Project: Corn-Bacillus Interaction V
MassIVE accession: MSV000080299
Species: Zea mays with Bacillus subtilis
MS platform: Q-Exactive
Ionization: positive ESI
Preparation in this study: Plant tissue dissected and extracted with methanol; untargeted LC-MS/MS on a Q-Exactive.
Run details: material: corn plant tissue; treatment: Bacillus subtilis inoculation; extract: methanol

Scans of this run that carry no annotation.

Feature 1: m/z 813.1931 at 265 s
strong (>30%): 147.0441 184.0762 425.1352 426.1403
medium (5-30%): 148.0487 157.0668 187.0780 239.0264 257.0370 393.0715 408.0930 427.1386 439.1132 767.2219

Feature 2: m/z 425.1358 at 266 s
strong (>30%): 425.1361
medium (5-30%): 90.9766 119.0507 147.0440 167.0708 220.9380 232.9281 239.0222 250.9426
weak (<5%): 107.0502 148.0487 187.0773 257.0373 288.9246

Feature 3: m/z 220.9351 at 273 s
strong (>30%): 90.9767 119.0493
medium (5-30%): 91.0549 135.0454 163.0389 163.0774 178.1225
weak (<5%): 111.9691 149.0243 157.9750 180.0673

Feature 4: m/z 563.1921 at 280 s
strong (>30%): 147.0441 245.0809
medium (5-30%): 119.0507 148.0492 167.0728 181.0519 246.0881 367.1239 381.1405 399.1521
weak (<5%): 307.1003 339.1266 400.1522 417.1594

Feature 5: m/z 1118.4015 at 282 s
strong (>30%): 147.0441 245.0807
medium (5-30%): 119.0492 148.0474 167.0703 181.0496 246.0842 339.1227 367.1172 368.1223 399.1438 417.1537 563.1906
weak (<5%): 307.0960

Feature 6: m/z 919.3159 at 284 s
strong (>30%): 147.0441
medium (5-30%): 91.0542 119.0491 148.0473 161.0600 167.0703 191.0726 193.0884 207.0656 245.0809 349.1083 351.1285 573.2114 574.2152

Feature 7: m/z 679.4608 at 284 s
strong (>30%): 679.4604
medium (5-30%): 147.0440
weak (<5%): 89.0605 114.8493 133.0873 163.0989 184.0762 201.2045 275.7059 311.3357 319.0996 351.1288

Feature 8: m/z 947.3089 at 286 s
strong (>30%): 133.0648 147.0440 161.0599 207.0655 783.2603
medium (5-30%): 105.0699 162.0648 175.0388 189.0553 191.0729 193.0861 205.0505 784.2688
weak (<5%): 179.0714

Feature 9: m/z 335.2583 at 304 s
strong (>30%): 79.0545 81.0701 93.0700 95.0856 107.0855 109.1011 121.1012
medium (5-30%): 91.0543 105.0710 119.0858 123.1168 131.0855 133.1012 135.1169

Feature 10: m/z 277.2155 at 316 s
strong (>30%): 235.1692
medium (5-30%): 79.0544 81.0700 91.0543 93.0699 95.0491 95.0855 105.0699 107.0855 121.1011 133.1012 151.1118 179.1065 236.1727

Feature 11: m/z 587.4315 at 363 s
strong (>30%): 147.0441 193.0495 211.0600 213.0759
medium (5-30%): 139.0754 148.0475 149.0599 165.0547 167.0706 185.0812 212.0636 229.0706 269.1380 285.1324

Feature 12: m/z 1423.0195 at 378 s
strong (>30%): 736.5333 737.5368
medium (5-30%): 134.9817 262.2527 597.4857 599.5025 709.4789
weak (<5%): 81.0701 95.0865 516.4782 534.4855 696.5402 738.5389

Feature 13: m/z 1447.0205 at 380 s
strong (>30%): 184.0734 736.5334 737.5359
medium (5-30%): 134.9818 621.4841 732.4575 733.4778 734.4948 738.5491
weak (<5%): 86.0970 622.4975 731.4749

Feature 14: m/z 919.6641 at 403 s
strong (>30%): 321.1670 639.4243 919.6627
medium (5-30%): 81.0708 95.0854 109.1025 137.0614 322.1692 361.2063 640.4280
weak (<5%): 79.0548 89.0603 107.0864 277.1827

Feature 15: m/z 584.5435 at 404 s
strong (>30%): 584.5402
weak (<5%): 78.1102 89.0601 95.0861 97.1023 124.1201 149.1153 167.0360 283.2854

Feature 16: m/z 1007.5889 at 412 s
strong (>30%): 939.6017 940.6075
medium (5-30%): 659.3732 683.3620 684.3807 941.6086
weak (<5%): 91.0396 97.0292 347.1017 405.1426 406.1930 660.3796

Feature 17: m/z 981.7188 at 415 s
strong (>30%): 981.7227
medium (5-30%): 81.0705 87.0447 89.0601 91.0581 95.0863 124.0819 133.0873 167.0566 299.0666 300.0645 406.1909 467.3352 481.3560
